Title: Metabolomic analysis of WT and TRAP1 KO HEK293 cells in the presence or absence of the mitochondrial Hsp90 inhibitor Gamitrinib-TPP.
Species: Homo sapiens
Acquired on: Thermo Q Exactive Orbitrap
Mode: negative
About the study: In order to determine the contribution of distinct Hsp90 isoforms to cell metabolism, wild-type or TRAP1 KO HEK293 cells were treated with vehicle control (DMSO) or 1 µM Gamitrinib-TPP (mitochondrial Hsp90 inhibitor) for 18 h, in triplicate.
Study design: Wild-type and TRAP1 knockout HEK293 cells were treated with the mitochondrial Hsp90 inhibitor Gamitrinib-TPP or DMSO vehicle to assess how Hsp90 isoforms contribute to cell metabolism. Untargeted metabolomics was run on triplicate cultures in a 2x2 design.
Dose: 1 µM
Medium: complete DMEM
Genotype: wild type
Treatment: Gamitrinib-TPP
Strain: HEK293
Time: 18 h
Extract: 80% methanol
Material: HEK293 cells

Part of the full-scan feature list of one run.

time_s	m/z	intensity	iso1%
672	208.945	7.2e4	-
672	233.924	5.6e4	-
672	389.118	5.2e4	-
672	219.953	5.1e4	-
672	195.906	4.5e4	-
672	208.943	4.5e4	-
672	221.950	3.8e4	-
672	209.938	3.4e4	-
672	234.922	3.4e4	-
672	152.047	3.4e4	-
672	174.077	3.3e4	-
672	353.992	3.2e4	-
672	74.962	2.7e4	-
674	285.987	1.0e5	-
674	364.889	8.7e4	-
674	296.033	6.7e4	-
674	351.995	4.5e4	-
674	284.990	3.4e4	-
674	155.010	3.3e4	-
674	103.004	3.1e4	-
674	133.052	2.7e4	-
675	231.060	3.1e5	-
675	294.037	2.1e5	-
675	163.991	2.1e5	-
675	303.997	7.6e4	-
675	279.997	5.9e4	-
675	284.099	5.6e4	-
675	366.886	4.2e4	-
675	154.995	3.2e4	-
675	270.899	3.0e4	-
675	254.961	3.0e4	-
675	142.996	2.7e4	-
676	186.038	2.6e5	-
676	131.083	2.4e5	-
676	243.028	1.7e5	-
676	192.088	1.6e5	-
676	173.957	1.4e5	-
676	210.065	9.6e4	-
676	686.108	5.5e4	-
676	182.013	5.2e4	-
676	212.062	4.8e4	-
676	363.102	4.4e4	-
676	310.902	3.4e4	-
676	227.065	3.2e4	-
676	159.103	2.9e4	-
677	664.124	3.7e5	24
677	196.054	1.9e5	-
677	318.079	1.1e5	-
677	279.000	8.4e4	-
677	355.978	5.7e4	-
677	268.042	4.2e4	-
677	488.020	4.0e4	-
677	138.056	3.1e4	-
677	166.054	2.9e4	-
677	113.989	2.7e4	-
679	410.043	3.4e5	13
679	194.906	2.6e5	-
679	232.979	2.5e5	-
679	299.038	8.4e4	-
679	223.020	7.2e4	-
679	269.942	5.6e4	-
679	124.991	4.9e4	-
679	440.054	4.6e4	-
679	587.129	4.5e4	-
679	309.109	3.7e4	-
679	155.009	3.6e4	-
679	272.884	3.4e4	-
680	159.066	2.0e5	-
680	473.163	1.5e5	-
680	386.017	1.4e5	-
680	249.055	1.3e5	-
680	377.002	8.8e4	-
680	299.074	8.8e4	-
680	565.146	6.2e4	-
680	116.929	5.8e4	-
680	388.014	5.4e4	-
680	151.040	5.0e4	-
680	138.988	4.2e4	-
680	181.010	4.1e4	-
680	139.040	3.7e4	-
680	283.029	3.4e4	-
680	141.023	3.4e4	-
680	291.028	3.3e4	-
680	401.991	2.7e4	-
681	346.056	3.0e5	14
681	115.077	1.9e5	-
681	299.025	1.4e5	-
681	187.061	1.0e5	-
681	503.174	6.3e4	-
681	222.098	5.0e4	-
681	395.013	4.8e4	-
681	325.184	4.5e4	-
681	197.097	4.5e4	-
681	159.030	4.4e4	-
681	432.043	4.0e4	-
681	256.992	3.0e4	-
682	241.012	1.2e5	-
682	350.041	1.1e5	-
682	679.115	1.1e5	-
682	364.036	6.9e4	-
682	120.020	6.8e4	-
682	144.111	5.9e4	-
682	174.992	4.7e4	-
682	163.040	4.1e4	-
682	298.028	3.8e4	-
682	120.032	3.0e4	-
684	338.066	2.5e5	-
684	76.521	2.3e5	-
684	344.032	1.9e5	-
684	146.025	1.3e5	-
684	244.982	9.6e4	-
684	401.130	8.9e4	-
684	302.045	8.5e4	-
684	157.026	8.3e4	-
684	154.015	6.8e4	-
684	216.013	4.7e4	-
684	113.061	4.5e4	-
684	155.010	3.8e4	-
684	323.109	3.1e4	-
684	366.032	3.1e4	-
684	366.014	2.8e4	-
685	147.020	9.9e4	-
685	320.056	9.5e4	-
685	410.062	7.3e4	-
685	964.232	7.3e4	-
685	257.176	5.6e4	-
685	548.096	4.9e4	-
685	236.992	4.4e4	-
685	151.061	4.3e4	-
685	573.175	3.8e4	-
685	426.036	3.7e4	-
685	840.207	3.4e4	-
686	74.025	3.3e5	-
686	657.131	2.2e5	27
686	283.264	2.2e5	20
686	511.125	1.3e5	-
686	173.045	8.7e4	-
686	87.045	8.6e4	-
686	143.021	5.1e4	-
686	248.973	4.1e4	-
686	171.041	3.7e4	-
686	123.902	3.5e4	-
686	312.823	3.4e4	-
686	160.007	3.2e4	-
686	158.989	3.2e4	-
686	986.213	3.0e4	-
687	76.521	2.7e5	-
687	818.223	1.2e5	34
687	341.109	1.0e5	-
687	403.060	9.6e4	-
687	942.250	7.9e4	-
687	651.122	7.7e4	-
687	324.084	5.6e4	-
687	410.050	5.4e4	-
687	406.002	5.3e4	-
687	388.067	4.2e4	-
687	91.030	4.2e4	-
687	194.989	4.1e4	-
687	89.027	3.9e4	-
687	920.263	3.6e4	-
687	148.015	3.2e4	-
688	796.240	2.0e5	34
688	220.033	1.3e5	-
688	337.083	5.6e4	-
688	404.054	5.6e4	-
688	254.079	5.6e4	-
688	114.936	5.1e4	-
688	140.994	4.4e4	-
688	173.057	4.1e4	-
688	215.056	3.9e4	-
689	111.020	3.3e5	-
689	228.064	2.4e5	-
689	182.989	1.4e5	-
689	383.131	1.2e5	-
689	78.959	1.1e5	-
689	343.995	5.3e4	-
689	351.094	5.2e4	-
689	122.985	4.7e4	-
689	169.087	4.1e4	-
689	156.012	4.0e4	-
689	244.001	3.6e4	-
691	205.072	3.6e5	10
691	218.036	3.5e5	-
691	255.233	2.5e5	-
691	155.071	1.1e5	-
691	307.098	6.5e4	-
691	611.150	4.0e4	-
692	156.001	2.8e5	-
692	243.099	2.0e5	-
692	161.046	1.2e5	-
692	193.035	1.0e5	-
692	218.049	8.6e4	-
692	139.052	4.5e4	-
692	354.062	4.2e4	-
692	93.029	2.8e4	-
693	86.025	1.6e5	-
693	157.087	1.4e5	-
693	140.072	1.4e5	-
693	110.036	1.4e5	-
693	157.006	8.4e4	-
693	106.041	7.8e4	-
693	468.129	7.2e4	-
693	434.087	6.1e4	-
693	680.168	5.6e4	-
693	334.126	5.1e4	-
693	133.052	4.6e4	-
694	475.112	3.3e5	22
694	497.094	2.6e5	9
694	658.183	9.9e4	-
694	519.075	6.7e4	-
694	513.067	5.7e4	-
694	103.004	3.2e4	-
695	128.039	1.3e5	-
695	229.052	1.2e5	-
695	129.092	9.7e4	-
695	183.971	7.4e4	-
695	206.001	7.2e4	-
695	295.093	3.4e4	-
695	118.030	2.7e4	-
697	146.059	2.3e5	-
697	146.070	2.1e5	-
697	146.019	2.1e5	-
697	146.031	2.0e5	-
697	488.162	1.9e5	-
697	431.091	1.7e5	-
697	114.056	1.7e5	-
697	127.040	1.5e5	-
697	156.005	1.3e5	-
697	164.072	9.5e4	-
697	176.039	8.9e4	-
697	463.138	7.4e4	-
697	331.046	6.7e4	-
697	119.039	3.4e4	-
697	235.022	3.3e4	-
698	135.045	1.7e5	-
698	469.126	1.6e5	-
698	128.031	1.5e5	-
698	615.131	1.3e5	-
698	140.986	1.2e5	-
698	252.000	1.1e5	-
698	167.108	1.1e5	-
698	456.098	8.9e4	-
698	72.009	8.4e4	-
698	245.971	8.4e4	-
698	141.092	7.9e4	-
698	138.031	7.5e4	-
698	129.033	7.0e4	-
698	136.007	4.1e4	-
698	152.005	3.4e4	-
699	498.147	1.7e5	-
699	364.038	1.5e5	-
699	140.035	1.4e5	-
699	244.982	9.8e4	-
699	206.013	9.7e4	-
699	120.020	6.9e4	-
699	141.056	6.7e4	-
699	244.014	6.5e4	-
699	637.113	3.6e4	-
699	440.103	3.1e4	-
699	268.050	3.0e4	-
700	244.023	2.0e5	-
700	476.165	1.5e5	-
700	228.037	1.5e5	-
700	153.031	1.0e5	-
700	135.031	9.0e4	-
701	331.055	3.4e5	11
701	441.099	1.6e5	-
701	156.066	1.1e5	-
701	162.020	9.3e4	-
701	638.166	7.8e4	-
701	79.957	7.6e4	-
701	335.055	7.5e4	-
701	280.104	6.0e4	-
702	204.005	1.9e5	-
702	146.061	1.7e5	-
702	128.030	1.5e5	-
702	122.025	1.4e5	-
702	390.034	8.8e4	-
702	379.978	6.9e4	-
702	190.015	6.4e4	-
702	317.057	5.7e4	-
702	139.999	5.3e4	-
702	142.015	3.9e4	-
702	142.026	3.9e4	-
702	297.973	3.4e4	-
702	321.037	3.4e4	-
704	477.077	2.1e5	-
704	397.988	2.1e5	-
704	133.033	1.8e5	-
704	124.040	1.7e5	-
704	101.061	1.2e5	-
704	250.020	1.2e5	-
704	131.071	1.2e5	-
704	468.011	1.1e5	-
704	171.139	7.7e4	-
704	595.111	7.6e4	-
704	667.187	7.1e4	-
704	520.129	6.7e4	-
704	573.130	6.5e4	-
704	256.992	6.3e4	-
704	357.134	5.2e4	-
704	302.055	4.8e4	-
705	141.031	2.3e5	-
705	156.999	1.8e5	-
705	245.078	1.6e5	-
705	353.037	1.5e5	-
705	484.117	1.4e5	-
705	506.098	1.2e5	-
705	272.054	9.5e4	-
705	327.997	7.2e4	-
705	202.072	6.3e4	-
705	646.117	6.2e4	-
705	493.051	5.8e4	-
705	121.039	5.5e4	-
705	113.061	4.6e4	-
705	131.986	4.6e4	-
705	71.517	4.3e4	-
705	140.046	3.7e4	-
706	96.009	1.7e5	-
706	100.040	8.7e4	-
706	375.019	5.9e4	-
706	323.063	5.2e4	-
706	114.936	4.9e4	-
706	141.011	4.0e4	-
707	229.083	1.7e5	-
707	110.036	1.0e5	-
707	528.079	6.3e4	-
707	130.059	5.1e4	-
707	416.141	4.9e4	-
707	184.002	3.4e4	-
707	233.155	3.4e4	-
708	359.045	2.0e5	21
708	132.024	1.7e5	-
708	135.045	1.5e5	-
708	123.057	6.2e4	-
708	363.098	4.5e4	-
708	94.030	4.5e4	-
708	124.052	3.8e4	-
708	133.052	3.6e4	-
708	167.046	3.1e4	-
708	99.028	2.7e4	-
710	220.028	2.2e5	-
710	257.078	2.1e5	-
710	267.072	1.6e5	-
710	95.976	1.2e5	-
710	294.083	7.3e4	-
710	258.038	6.5e4	-
710	460.026	6.1e4	-
710	202.018	5.0e4	-
710	317.039	4.3e4	-
710	231.024	3.8e4	-
710	164.035	3.7e4	-
710	100.986	3.3e4	-
711	323.047	1.4e5	-
711	109.041	1.4e5	-
711	280.020	6.1e4	-
711	132.041	5.7e4	-
711	368.063	5.5e4	-
711	151.040	5.4e4	-
711	265.148	4.8e4	-
711	132.021	4.5e4	-
711	351.094	4.3e4	-
711	329.030	4.3e4	-
711	241.012	4.3e4	-
711	140.994	3.8e4	-
711	204.034	3.8e4	-
711	248.973	2.8e4	-
711	233.103	2.8e4	-
712	250.031	2.6e5	-
712	266.005	1.2e5	-
712	189.077	6.1e4	-
712	259.057	5.2e4	-
712	186.041	3.7e4	-
712	155.009	3.5e4	-
712	474.047	3.3e4	-
712	194.989	3.1e4	-
712	138.988	2.9e4	-
713	111.020	3.6e5	-
713	287.050	2.2e5	-
713	188.963	2.1e5	-
713	165.019	1.9e5	-
713	383.973	9.3e4	-
713	225.987	7.2e4	-
713	345.029	6.7e4	-
713	187.072	6.3e4	-
713	154.051	5.7e4	-
713	766.120	5.5e4	-
713	283.105	5.4e4	-
713	151.051	4.3e4	-
713	215.056	3.6e4	-
713	155.035	2.7e4	-
714	305.996	3.2e5	-
714	214.033	1.8e5	-
714	266.940	1.6e5	-
714	326.109	1.5e5	-
714	188.046	1.4e5	-
714	173.045	1.2e5	-
714	154.012	9.3e4	-
714	71.014	7.6e4	-
714	124.991	6.2e4	-
